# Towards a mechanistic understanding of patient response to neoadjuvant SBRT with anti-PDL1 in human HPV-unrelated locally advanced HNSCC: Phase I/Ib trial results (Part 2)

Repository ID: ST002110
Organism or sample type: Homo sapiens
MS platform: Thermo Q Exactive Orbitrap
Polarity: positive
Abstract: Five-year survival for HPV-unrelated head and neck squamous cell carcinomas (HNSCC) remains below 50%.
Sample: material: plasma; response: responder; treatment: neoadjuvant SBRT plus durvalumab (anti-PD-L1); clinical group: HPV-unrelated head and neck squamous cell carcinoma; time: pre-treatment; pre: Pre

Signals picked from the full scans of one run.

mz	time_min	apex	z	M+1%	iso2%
122.547	0.73	1.8e5	-	-	-
162.064	0.73	9.2e4	-	-	-
95.044	0.73	8.0e4	-	-	-
187.126	0.73	6.4e4	-	-	-
127.039	0.73	5.9e4	-	-	-
96.044	0.73	5.9e4	-	-	-
680.061	0.73	1.1e5	-	-	-
72.044	0.73	7.5e4	-	-	-
75.947	0.74	2.4e5	-	-	-
215.983	0.74	2.3e5	-	-	-
124.036	0.74	1.9e5	-	-	-
210.127	0.74	1.9e5	-	-	-
156.984	0.74	1.4e5	-	-	-
293.240	0.74	1.3e5	-	-	-
974.151	0.74	1.1e5	-	-	-
73.398	0.74	9.7e4	-	-	-
103.058	0.74	9.6e4	-	-	-
205.086	0.74	7.9e4	-	-	-
75.044	0.74	5.6e4	-	-	-
114.055	0.74	3.5e5	-	-	-
952.172	0.74	3.5e5	1	36	-
97.076	0.74	2.1e5	-	-	-
389.987	0.74	2.0e5	-	-	-
192.050	0.74	1.9e5	-	-	-
132.060	0.74	1.4e5	-	-	-
443.986	0.74	1.4e5	-	-	-
369.041	0.74	1.3e5	-	-	-
392.983	0.74	1.2e5	-	-	-
292.959	0.74	1.2e5	-	-	-
379.991	0.74	1.0e5	-	-	-
101.047	0.74	7.4e4	-	-	-
81.045	0.74	5.7e4	-	-	-
674.076	0.75	3.2e5	1	30	-
344.228	0.75	2.3e5	-	-	-
123.055	0.75	1.9e5	-	-	-
104.053	0.75	1.3e5	-	-	-
114.073	0.75	1.0e5	-	-	-
102.535	0.75	8.4e4	-	-	-
158.154	0.75	7.1e4	-	-	-
663.090	0.75	2.2e5	-	-	-
